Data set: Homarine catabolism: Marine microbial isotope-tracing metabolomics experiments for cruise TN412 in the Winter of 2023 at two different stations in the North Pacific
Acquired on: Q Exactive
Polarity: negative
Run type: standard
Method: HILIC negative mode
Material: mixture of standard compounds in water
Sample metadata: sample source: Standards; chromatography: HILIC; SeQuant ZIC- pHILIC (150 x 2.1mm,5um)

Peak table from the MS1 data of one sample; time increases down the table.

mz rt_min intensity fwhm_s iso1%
223.073 2.55 8.5e4 16 -
257.116 2.55 8.3e4 20 -
139.062 2.55 7.9e4 53 -
119.043 2.55 7.9e4 26 -
123.030 2.55 7.7e4 8 -
217.084 2.55 7.3e4 18 -
135.019 2.55 7.2e4 28 -
199.062 2.55 6.9e4 38 -
199.098 2.55 6.9e4 8 -
108.032 2.55 6.9e4 21 -
116.034 2.55 6.5e4 12 -
61.027 2.55 6.4e4 12 -
203.057 2.55 5.8e4 16 -
190.062 2.55 5.7e4 12 -
85.003 2.55 5.4e4 12 -
68.024 2.55 5.3e4 13 -
164.057 2.55 5.1e4 16 -
251.105 2.55 5.1e4 12 -
184.007 2.55 5.0e4 21 -
176.065 2.55 4.6e4 7 -
93.019 2.55 4.4e4 14 -
63.999 2.57 8.2e4 204 -
64.005 2.58 7.0e4 6 -
120.043 2.58 6.3e4 16 -
219.088 2.58 5.0e4 8 -
92.026 2.60 5.5e4 9 -
126.066 2.60 4.8e4 6 -
215.009 2.60 4.4e4 6 -
66.017 2.62 7.7e4 67 -
160.070 2.62 7.5e4 11 -
124.059 2.62 7.0e4 33 -
252.100 2.62 5.0e4 15 -
215.105 2.62 4.7e4 19 -
226.073 2.62 4.7e4 8 -
101.035 2.62 4.6e4 4 -
108.044 2.63 8.1e4 32 -
266.116 2.63 5.6e4 7 -
148.112 2.63 5.5e4 5 -
176.046 2.63 5.4e4 10 -
165.022 2.63 4.9e4 10 -
122.035 2.65 5.0e5 6 -
187.081 2.65 7.3e4 49 -
129.045 2.65 6.9e4 38 -
97.003 2.65 5.9e4 18 -
126.030 2.65 5.9e4 14 -
269.116 2.65 5.8e4 26 -
61.027 2.66 5.5e4 22 -
179.093 2.66 5.3e4 25 -
122.035 2.71 3.4e5 4 -
61.017 2.71 3.2e5 5 -
96.976 2.71 6.5e4 9 -
87.008 2.71 6.2e4 91 -
293.176 2.71 4.7e4 7 -
226.110 2.71 4.5e4 8 -
114.935 2.72 7.7e4 31 -
110.071 2.77 7.1e4 27 -
92.026 2.77 6.0e4 7 -
174.086 2.77 4.7e4 6 -
180.077 2.78 6.8e4 30 -
132.039 2.80 5.9e4 41 -
226.073 2.80 5.2e4 5 -
107.024 2.81 4.7e5 15 -
89.013 2.81 3.7e5 12 -
134.046 2.81 2.3e5 6 -
242.105 2.81 8.7e4 42 -
131.061 2.81 7.7e4 18 -
158.054 2.81 7.7e4 40 -
115.014 2.81 7.3e4 12 -
134.054 2.81 7.2e4 18 -
170.047 2.81 6.7e4 17 -
214.109 2.81 6.6e4 14 -
257.116 2.81 5.7e4 10 -
170.072 2.81 5.0e4 30 -
165.041 2.81 4.9e4 17 -
85.003 2.81 4.8e4 10 -
61.001 2.83 2.9e5 12 -
117.020 2.83 1.2e5 8 -
252.100 2.83 8.0e4 29 -
135.038 2.83 6.6e4 48 -
223.073 2.83 6.3e4 43 -
181.051 2.83 6.3e4 28 -
116.933 2.83 5.6e4 16 -
272.019 2.83 4.4e4 12 -
149.071 2.84 8.2e4 7 -
96.019 2.84 6.8e4 8 -
195.067 2.84 6.2e4 7 -
123.030 2.84 5.6e4 12 -
282.111 2.84 4.3e4 7 -
96.056 2.86 4.6e5 35 -
200.094 2.86 2.6e5 9 -
137.054 2.86 8.1e4 36 -
64.005 2.86 7.3e4 17 -
164.057 2.86 6.3e4 39 -
177.041 2.86 5.6e4 16 -
377.983 2.86 5.1e4 6 -
64.018 2.86 4.9e4 8 -
144.043 2.87 4.7e4 33 -
263.065 2.89 2.2e5 30 -
115.003 2.89 5.7e4 65 -
89.023 2.91 6.7e4 15 -
92.013 2.91 4.7e4 8 -
215.069 2.91 4.5e4 10 -
170.047 2.92 6.9e4 7 -
61.998 2.94 1.1e5 8 -
304.079 2.94 7.7e4 32 -
63.991 2.95 5.5e4 38 -
303.058 2.97 7.5e4 21 -
175.098 2.97 5.6e4 11 -
241.083 2.98 3.1e5 35 -
325.066 2.98 5.8e4 12 -
293.177 2.98 4.9e4 7 -
85.028 3.01 2.0e5 28 -
61.018 3.01 1.8e5 5 -
134.046 3.01 1.5e5 9 -
141.066 3.01 9.5e4 8 -
152.082 3.01 9.3e4 26 -
182.047 3.01 7.4e4 131 -
80.024 3.01 5.8e4 21 -
179.093 3.01 5.6e4 26 -
199.170 3.01 5.4e4 24 -
226.110 3.01 5.3e4 17 -
61.017 3.03 4.3e5 9 -
203.057 3.03 5.9e4 16 -
93.033 3.04 3.2e5 280 -
266.116 3.04 6.2e4 16 -
212.236 3.04 5.7e4 6 -
108.044 3.06 6.6e4 31 -
473.283 3.06 4.8e4 9 -
104.042 3.07 4.7e4 20 -
184.007 3.07 4.7e4 6 -
239.140 3.09 7.9e4 27 -
61.027 3.09 7.7e4 36 -
151.023 3.10 1.4e5 44 -
114.935 3.10 6.8e4 29 -
92.013 3.10 4.5e4 12 -
61.002 3.12 2.6e5 7 -
112.985 3.12 6.8e4 16 -
199.062 3.12 6.4e4 9 -
84.950 3.12 5.6e4 43 -
132.038 3.12 4.7e4 22 -
154.061 3.13 7.5e4 48 -
217.084 3.13 5.6e4 24 -
149.071 3.13 5.3e4 9 -
176.094 3.15 8.8e4 20 -
103.029 3.15 8.0e4 10 -
170.047 3.15 5.7e4 8 -
175.098 3.15 5.5e4 14 -
129.045 3.16 5.0e4 21 -
129.091 3.18 7.0e4 126 -
158.055 3.18 6.3e4 21 -
231.100 3.18 5.0e4 13 -
214.082 3.19 1.5e5 10 -
227.105 3.19 9.7e4 10 -
96.032 3.19 5.2e4 6 -
61.002 3.21 2.3e5 3 -
61.036 3.21 8.4e4 28 -
473.283 3.21 5.1e4 24 -
257.116 3.23 5.3e4 16 -
151.039 3.24 6.2e4 91 -
134.046 3.26 9.2e4 7 -
272.019 3.26 4.7e4 13 -
61.003 3.29 1.1e5 6 -
61.998 3.29 1.0e5 30 -
239.140 3.29 5.0e4 15 -
251.105 3.30 8.3e4 20 -
124.059 3.30 5.8e4 27 -
96.019 3.30 4.8e4 14 -
63.991 3.30 4.6e4 5 -
226.074 3.32 5.0e4 9 -
119.043 3.33 6.8e4 9 -
94.040 3.35 1.3e5 50 -
92.026 3.35 6.1e4 25 -
184.007 3.35 4.9e4 10 -
93.020 3.35 4.6e4 10 -
153.030 3.35 4.6e4 7 -
89.023 3.36 7.1e4 20 -
148.070 3.36 5.2e4 23 -
170.072 3.36 4.4e4 16 -
93.028 3.38 8.4e4 7 -
257.116 3.38 7.1e4 8 -
132.019 3.38 7.0e4 21 -
97.003 3.38 5.0e4 28 -
134.046 3.39 2.3e5 8 -
137.054 3.39 8.5e4 12 -
134.054 3.39 8.4e4 35 -
61.004 3.39 8.2e4 13 -
187.081 3.39 7.4e4 9 -
266.116 3.39 7.3e4 12 -
178.073 3.39 6.3e4 33 -
82.048 3.39 5.3e4 16 -
64.005 3.39 5.2e4 11 -
177.041 3.39 4.9e4 22 -
147.075 3.39 4.6e4 18 -
126.066 3.39 4.4e4 18 -
146.024 3.45 4.4e4 9 -
85.028 3.47 2.3e5 48 -
312.012 3.47 5.5e4 81 -
114.935 3.50 6.6e4 14 -
107.049 3.52 4.5e4 11 -
197.083 3.53 7.9e4 18 -
63.991 3.53 6.9e4 66 -
83.032 3.53 4.9e4 5 -
231.100 3.53 4.6e4 27 -
108.044 3.53 4.5e4 8 -
172.051 3.55 8.7e4 13 -
257.116 3.55 8.1e4 5 -
129.045 3.55 7.1e4 32 -
164.065 3.55 6.6e4 6 -
151.070 3.55 6.6e4 4 -
192.089 3.55 5.6e4 26 -
266.116 3.55 4.9e4 7 -
112.059 3.58 4.6e4 9 -
146.024 3.58 4.6e4 4 -
116.927 3.59 4.4e5 9 -
120.043 3.59 5.1e4 5 -
188.082 3.61 6.2e4 11 -
176.046 3.61 6.1e4 24 -
108.032 3.61 5.0e4 16 -
61.017 3.64 3.1e5 7 -
146.965 3.64 2.6e5 47 -
242.105 3.64 8.1e4 32 -
546.825 3.65 7.5e4 38 -
211.912 3.65 7.0e4 12 -
176.065 3.65 4.8e4 22 -
164.107 3.67 5.0e5 21 12
110.037 3.67 5.3e4 6 -
473.283 3.67 5.2e4 7 -
96.959 3.67 5.1e4 17 -
199.170 3.67 4.7e4 22 -
135.050 3.68 1.6e5 33 -
80.916 3.68 1.3e5 20 -
212.017 3.68 4.7e4 33 -
83.043 3.71 7.9e4 101 -
83.032 3.71 5.0e4 5 -
61.017 3.73 4.1e5 14 -
71.013 3.73 8.8e4 20 -
266.116 3.73 8.7e4 17 -
170.072 3.73 7.4e4 14 -
240.089 3.73 5.8e4 6 -
215.068 3.73 5.5e4 43 -
123.030 3.73 5.4e4 14 -
96.987 3.73 5.2e4 10 -
64.005 3.74 7.7e4 17 -
214.109 3.74 7.2e4 19 -
151.070 3.74 6.9e4 35 -
96.019 3.74 5.7e4 30 -
160.087 3.74 5.0e4 37 -
126.066 3.76 5.2e4 21 -
232.084 3.76 4.8e4 13 -
100.011 3.78 1.1e5 14 -
334.077 3.78 4.7e4 11 -
162.030 3.78 4.6e4 38 -
93.019 3.79 6.2e4 21 -
115.014 3.79 4.8e4 23 -
234.099 3.79 4.6e4 8 -
282.112 3.79 4.5e4 8 -
96.056 3.81 5.0e5 39 -
86.024 3.81 4.8e5 147 -
67.029 3.81 3.5e5 29 -
110.043 3.81 2.0e5 29 -
156.056 3.81 2.0e5 25 -
229.084 3.81 1.3e5 13 -
122.054 3.81 9.3e4 30 -
114.935 3.81 6.2e4 10 -
226.073 3.81 6.1e4 34 -
148.087 3.81 5.6e4 18 -
97.051 3.81 5.1e4 16 -
94.040 3.82 1.6e5 21 -
61.003 3.82 1.3e5 7 -
187.081 3.82 8.0e4 20 -
135.019 3.82 7.3e4 19 -
110.024 3.82 7.1e4 38 -
108.032 3.82 6.9e4 26 -
217.084 3.82 6.7e4 19 -
139.062 3.82 6.3e4 48 -
92.013 3.82 5.8e4 14 -
226.110 3.82 5.7e4 22 -
89.023 3.82 5.5e4 29 -
240.100 3.82 5.4e4 7 -
76.987 3.85 4.0e5 8 -
80.024 3.85 7.1e4 16 -
213.074 3.87 1.9e5 20 -
135.970 3.87 5.3e4 44 -
93.028 3.88 1.2e5 9 -
76.003 3.88 1.1e5 24 -
107.049 3.88 6.0e4 8 -
110.037 3.88 5.1e4 8 -
154.086 3.90 5.6e4 45 -
115.039 3.90 5.0e4 10 -
175.098 3.91 5.3e4 9 -
96.959 3.91 5.1e4 11 -
250.095 3.93 3.1e5 28 -
212.132 3.93 5.4e4 37 -
272.077 3.94 9.9e4 29 -
69.008 3.96 3.1e5 22 -
138.030 3.96 1.2e5 12 -
176.046 3.96 6.7e4 6 -
293.176 3.96 5.2e4 12 -
77.013 3.96 4.8e4 11 -
135.043 3.97 9.1e4 24 -
112.985 3.97 6.2e4 27 -
251.098 3.97 5.5e4 7 -
96.032 3.97 5.5e4 6 -
141.030 3.97 5.3e4 11 -
117.055 3.99 4.2e5 12 -
61.004 3.99 5.5e4 16 -
312.069 4.03 5.0e4 16 -
184.007 4.03 4.7e4 10 -
123.030 4.05 6.4e4 15 -
64.005 4.05 5.8e4 5 -
154.061 4.05 5.6e4 5 -
232.084 4.05 5.6e4 11 -
92.013 4.05 4.5e4 5 -
61.036 4.06 6.4e4 21 -
187.081 4.06 6.2e4 55 -
266.116 4.06 5.8e4 13 -
217.084 4.06 5.4e4 15 -
114.935 4.08 6.5e4 10 -
176.046 4.08 5.5e4 9 -
174.086 4.08 5.0e4 6 -
226.084 4.08 4.9e4 9 -
160.087 4.09 5.5e4 14 -
268.925 4.09 5.2e4 14 -
214.081 4.11 1.7e5 6 -
192.089 4.11 5.6e4 19 -
113.060 4.12 8.9e4 37 -
61.001 4.14 3.8e5 52 -
272.019 4.15 4.9e4 12 -
293.176 4.15 4.7e4 9 -
61.998 4.17 1.0e5 39 -
141.055 4.17 4.6e4 12 -
61.017 4.20 3.9e5 11 -
101.034 4.20 4.5e4 13 -
61.036 4.22 6.9e4 11 -
116.927 4.23 4.5e5 41 -
114.935 4.23 5.6e4 13 -
171.138 4.25 5.3e4 19 -
212.132 4.25 4.8e4 9 -
546.825 4.26 6.7e4 17 -
61.005 4.26 5.0e4 10 -
149.035 4.26 4.6e4 10 -
61.998 4.28 8.1e4 5 -
239.140 4.28 5.3e4 79 -
61.017 4.29 2.6e5 20 -
64.005 4.32 5.5e4 5 -
96.959 4.32 4.4e4 5 -
131.070 4.35 5.6e4 19 -
78.918 4.37 2.2e5 33 -
61.998 4.37 7.2e4 9 -
64.018 4.37 5.1e4 6 -
197.083 4.38 7.4e4 18 -
108.019 4.40 5.0e5 16 -
119.024 4.40 5.0e5 4 -
134.046 4.40 4.7e5 10 -
216.089 4.40 4.6e5 4 -
185.083 4.40 4.4e5 4 -
174.078 4.40 4.4e5 7 -
187.062 4.40 4.4e5 7 -
213.089 4.40 4.4e5 5 -
80.011 4.40 4.4e5 35 -
190.073 4.40 4.2e5 4 -
440.861 4.40 4.1e5 4 -
162.078 4.40 4.1e5 17 -
184.062 4.40 4.0e5 6 -
201.078 4.40 4.0e5 4 -
179.057 4.40 3.9e5 5 -
151.062 4.40 3.8e5 4 -
215.105 4.40 3.8e5 4 -
173.046 4.40 3.7e5 12 -
135.055 4.40 3.7e5 27 -
146.035 4.40 3.6e5 7 -
80.916 4.40 3.5e5 28 -
158.046 4.40 3.5e5 7 -
164.082 4.40 3.5e5 6 -
228.089 4.40 3.4e5 4 -
174.067 4.40 3.4e5 4 -
191.093 4.40 3.4e5 4 -
104.024 4.40 3.2e5 5 -
204.089 4.40 3.1e5 6 -
243.100 4.40 3.1e5 4 -
148.062 4.40 3.0e5 7 -
158.071 4.40 3.0e5 4 -
223.074 4.40 3.0e5 6 -
203.093 4.40 2.9e5 8 -
112.040 4.40 2.8e5 5 -
98.024 4.40 2.8e5 19 -
117.020 4.40 2.7e5 6 -
241.084 4.40 2.7e5 5 -
166.061 4.40 2.7e5 4 -
193.073 4.40 2.7e5 5 -
84.019 4.40 2.6e5 5 -
149.082 4.40 2.6e5 5 -
94.040 4.40 2.6e5 7 -
188.094 4.40 2.6e5 7 -
506.833 4.40 2.5e5 4 -
230.105 4.40 2.5e5 5 -
126.066 4.40 2.5e5 5 -
178.062 4.40 2.5e5 5 -
143.035 4.40 2.4e5 5 -
239.105 4.40 2.4e5 7 -
